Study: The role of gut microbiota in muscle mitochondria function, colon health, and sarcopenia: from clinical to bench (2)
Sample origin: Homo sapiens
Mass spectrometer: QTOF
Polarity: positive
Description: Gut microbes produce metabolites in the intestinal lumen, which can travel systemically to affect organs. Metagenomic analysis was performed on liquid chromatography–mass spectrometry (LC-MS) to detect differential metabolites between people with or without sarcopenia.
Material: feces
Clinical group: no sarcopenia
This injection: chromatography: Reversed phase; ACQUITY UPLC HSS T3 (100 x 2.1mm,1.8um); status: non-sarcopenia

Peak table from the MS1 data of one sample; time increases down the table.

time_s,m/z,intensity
256,182.049,5.2e2
256,223.025,4.9e2
256,71.049,2.8e2
256,67.054,2.3e2
257,297.131,1.2e3
257,355.093,4.6e2
257,193.122,3.1e2
257,281.118,4.6e2
258,405.198,4.6e2
258,351.191,3.7e2
259,667.332,4.5e2
259,341.192,3.8e2
260,405.245,3.1e2
260,264.075,4.4e2
261,101.096,5.9e2
261,183.138,1.1e3
261,55.055,5.6e2
261,245.123,3.7e2
261,262.104,3.4e2
262,283.152,1.2e3
262,201.086,5.4e2
262,57.071,5.3e2
262,102.969,2.6e2
263,375.189,8.1e2
263,323.194,6.7e2
263,484.280,5.5e2
263,355.172,2.8e2
263,359.157,5.0e2
264,83.086,6.7e2
264,243.087,4.9e2
264,130.159,3.9e2
265,470.264,1.3e3
265,383.214,7.2e2
265,405.199,4.8e2
265,341.279,4.7e2
265,94.041,3.9e2
265,258.134,3.8e2
265,193.122,3.4e2
265,235.000,2.5e2
266,113.060,3.7e2
266,209.118,3.2e2
266,667.332,3.3e2
266,332.206,2.7e2
267,377.146,9.2e2
267,136.075,8.8e2
267,335.196,8.1e2
267,210.113,6.9e2
267,265.142,2.9e2
268,367.219,3.7e2
268,355.185,8.8e2
269,135.098,5.7e2
269,162.087,5.4e2
269,134.091,4.6e2
269,176.103,1.0e3
269,163.093,7.0e2
269,472.292,5.7e2
269,495.280,5.5e2
269,220.094,4.1e2
270,309.131,6.6e2
270,209.118,6.8e2
270,306.263,6.3e2
271,357.182,7.3e2
271,146.060,5.5e2
271,339.190,8.1e2
271,332.207,3.8e2
271,383.203,2.8e2
272,164.071,1.3e3
272,180.978,1.0e3
272,276.138,5.6e2
272,277.141,5.1e2
272,197.117,4.3e2
272,136.075,4.0e2
272,79.055,3.0e2
272,162.055,6.0e2
272,309.168,4.2e2
272,197.153,4.2e2
272,99.044,3.3e2
272,167.106,3.1e2
273,127.076,4.0e2
273,315.122,3.8e2
273,269.175,2.8e2
273,256.964,1.1e3
273,323.187,4.5e2
273,318.170,4.1e2
274,211.133,8.3e2
274,81.070,5.6e2
274,265.141,4.9e2
274,407.180,6.0e2
274,221.115,4.5e2
274,267.120,4.0e2
274,241.143,3.5e2
275,325.162,1.1e3
275,225.148,8.2e2
275,367.210,5.7e2
275,355.173,5.3e2
275,297.168,4.3e2
275,325.199,3.4e2
275,339.178,3.1e2
275,311.146,2.4e2
275,301.118,6.5e2
275,355.126,4.3e2
276,257.009,8.9e2
276,365.194,4.1e2
276,333.041,1.2e3
276,409.026,8.4e2
276,485.059,6.7e2
276,377.170,6.7e2
276,371.158,4.8e2
276,163.007,4.5e2
276,349.175,3.8e2
276,91.055,3.3e2
276,131.017,2.9e2
276,193.973,2.4e2
277,341.147,8.5e2
277,337.132,6.3e2
277,305.185,5.9e2
277,224.091,5.7e2
277,224.185,5.7e2
277,233.048,5.2e2
277,213.149,5.1e2
277,381.158,4.5e2
277,95.086,3.9e2
277,200.056,3.8e2
277,151.096,1.1e3
277,420.227,7.6e2
277,245.115,6.2e2
277,133.086,5.4e2
277,337.162,4.4e2
277,595.340,4.3e2
277,332.995,3.7e2
277,130.159,3.7e2
277,609.326,3.2e2
278,313.162,6.8e2
278,565.367,2.7e2
278,383.204,2.8e2
278,291.195,2.4e2
279,390.285,6.2e2
279,532.264,3.8e2
279,269.175,2.6e2
279,321.168,3.9e2
279,307.190,3.3e2
279,123.081,3.2e2
279,194.081,3.2e2
280,391.184,1.1e3
280,212.091,7.2e2
280,450.238,5.4e2
280,200.129,4.8e2
280,323.185,4.1e2
280,102.969,3.1e2
280,181.123,1.0e3
280,130.065,6.2e2
280,373.127,4.1e2
280,261.101,3.8e2
280,251.163,3.3e2
281,413.120,8.0e2
281,591.316,5.5e2
281,113.060,3.8e2
281,363.178,3.1e2
281,381.187,2.9e2
281,155.047,1.3e3
281,127.015,7.4e2
281,326.210,4.0e2
281,85.065,2.4e2
282,193.122,3.7e2
282,173.961,3.7e2
282,249.148,6.8e2
282,307.151,5.4e2
283,317.152,4.9e2
283,267.120,4.1e2
283,130.159,3.3e2
284,633.297,1.1e3
284,336.254,6.8e2
284,223.133,2.5e2
285,319.164,7.0e2
287,647.339,4.5e2
287,262.981,2.7e2
288,196.097,7.7e2
288,359.133,6.1e2
288,114.948,2.7e2
289,303.171,2.6e2
290,327.120,1.3e3
290,193.122,1.1e3
290,307.190,5.6e2
290,271.154,4.3e2
291,369.224,3.4e2
291,175.029,2.6e2
292,330.263,4.5e2
292,199.133,4.3e2
292,130.159,2.8e2
293,309.168,4.6e2
293,450.238,4.0e2
293,374.290,2.8e2
294,367.209,1.1e3
294,336.199,1.1e3
294,99.044,3.2e2
294,325.172,3.0e2
294,405.178,4.7e2
294,95.049,3.6e2
294,281.175,3.5e2
294,81.033,3.4e2
294,277.141,3.0e2
295,309.206,8.8e2
295,253.142,5.3e2
295,367.172,5.1e2
295,373.173,8.2e2
295,175.028,2.5e2
296,387.189,1.2e3
296,336.253,9.0e2
296,355.165,5.1e2
297,197.117,4.1e2
297,211.116,6.8e2
297,232.095,6.4e2
297,308.222,5.7e2
297,255.066,4.2e2
297,343.230,3.5e2
298,176.070,6.8e2
298,611.341,4.7e2
298,127.076,3.5e2
300,381.188,3.2e2
301,240.174,5.0e2
301,283.152,3.5e2
301,261.102,3.1e2
302,293.136,7.1e2
302,353.151,4.2e2
303,157.974,3.6e2
304,113.060,4.7e2
304,109.065,2.6e2
304,277.140,2.5e2
305,291.195,3.6e2
305,367.172,7.8e2
305,296.258,5.2e2
305,95.049,3.8e2
305,312.253,2.7e2
306,381.311,1.2e3
306,267.158,6.3e2
306,621.326,5.9e2
306,95.086,5.7e2
306,305.173,3.3e2
306,253.178,2.9e2
306,104.993,4.4e2
306,187.064,4.0e2
306,351.215,3.5e2
307,99.044,3.8e2
307,327.215,2.6e2
307,315.122,8.0e2
307,409.255,5.4e2
307,594.334,4.1e2
307,196.096,3.7e2
307,94.041,3.6e2
307,251.125,2.9e2
308,297.168,6.9e2
308,342.227,5.4e2
308,547.328,5.0e2
308,353.077,4.5e2
308,339.178,3.3e2
309,98.070,9.6e2
309,114.064,7.3e2
309,345.051,5.5e2
309,146.071,4.7e2
309,565.367,3.1e2
309,349.175,6.5e2
309,265.141,5.6e2
309,349.198,5.6e2
309,279.157,5.0e2
310,259.097,8.3e2
310,163.042,6.1e2
310,235.131,6.1e2
310,347.159,5.2e2
310,133.031,4.7e2
310,335.146,4.5e2
310,337.162,4.2e2
310,355.171,3.9e2
310,413.287,9.9e2
310,351.177,4.0e2
311,609.363,9.7e2
311,323.147,4.3e2
311,262.981,3.9e2
311,233.154,3.8e2
311,71.049,3.5e2
311,401.336,4.9e2
311,321.168,4.0e2
311,223.132,3.9e2
311,369.224,2.9e2
311,378.248,2.6e2
312,469.276,4.8e2
312,338.967,3.8e2
312,381.186,2.7e2
312,351.214,3.1e2
313,383.203,5.7e2
315,547.327,2.7e2
315,561.174,6.3e2
315,365.193,5.2e2
316,95.049,3.4e2
316,378.248,3.0e2
316,157.974,2.8e2
317,251.163,6.2e2
317,347.183,4.6e2
317,291.197,3.0e2
317,211.169,4.6e2
318,94.041,3.5e2
319,377.280,1.1e3
319,237.041,8.2e2
319,313.027,5.6e2
319,161.055,4.7e2
319,261.102,2.6e2
319,155.038,7.3e2
319,196.065,5.1e2
320,357.179,5.7e2
320,317.247,4.9e2
320,607.307,3.6e2
320,271.025,9.7e2
320,427.245,4.0e2
320,254.191,3.9e2
321,361.072,8.4e2
321,230.049,5.6e2
322,249.043,5.1e2
322,222.147,4.2e2
322,347.010,4.2e2
322,211.013,3.2e2
322,200.165,6.0e2
322,547.327,4.8e2
323,225.148,9.5e2
323,325.162,7.9e2
324,113.060,2.9e2
324,579.352,9.5e2
324,216.195,5.8e2
325,109.101,2.4e2
325,310.215,5.4e2
325,107.967,3.3e2
325,99.980,3.1e2
326,130.159,3.8e2
326,552.359,3.0e2
326,95.049,2.9e2
326,207.159,2.9e2
327,313.162,4.3e2
327,291.198,4.1e2
327,81.034,3.1e2
327,339.179,3.4e2
327,409.256,3.2e2
329,311.126,6.3e2
329,255.159,5.2e2
329,351.177,4.3e2
329,580.355,3.9e2
329,363.177,2.9e2
330,196.142,7.7e2
330,334.295,6.1e2
330,269.174,3.7e2
330,267.195,7.4e2
330,297.167,3.1e2
331,213.149,1.0e3
331,337.161,3.1e2
331,365.200,5.9e2
331,127.075,2.7e2
332,187.065,3.1e2
332,107.967,3.0e2
333,247.169,2.5e2
333,307.189,7.0e2
333,360.238,5.7e2
333,82.998,3.4e2
334,281.174,5.0e2
334,86.097,4.4e2
335,575.310,4.0e2
335,288.160,4.7e2
336,241.105,4.5e2
336,720.349,4.2e2
337,355.173,5.1e2
337,378.248,3.7e2
337,279.157,4.8e2
337,186.118,4.0e2
337,363.156,3.6e2
337,240.987,2.4e2
338,111.000,4.8e2
338,93.058,4.2e2
338,304.213,3.9e2
338,309.168,7.6e2
339,209.154,1.2e3
339,130.024,8.2e2
339,369.224,4.1e2
339,187.064,3.3e2
339,239.164,5.8e2
339,157.974,3.1e2
340,311.139,5.6e2
340,207.138,4.6e2
340,443.237,2.9e2
341,247.169,3.9e2
341,307.151,3.3e2
341,422.179,4.6e2
342,411.271,4.6e2
342,99.980,3.1e2
343,337.161,9.7e2
343,237.148,6.5e2
343,160.076,4.9e2
343,82.998,2.9e2
343,529.889,2.4e2
343,365.316,6.3e2
343,233.154,4.2e2
344,344.206,1.3e3
345,204.098,1.0e3
345,365.171,6.7e2
346,409.256,8.1e2
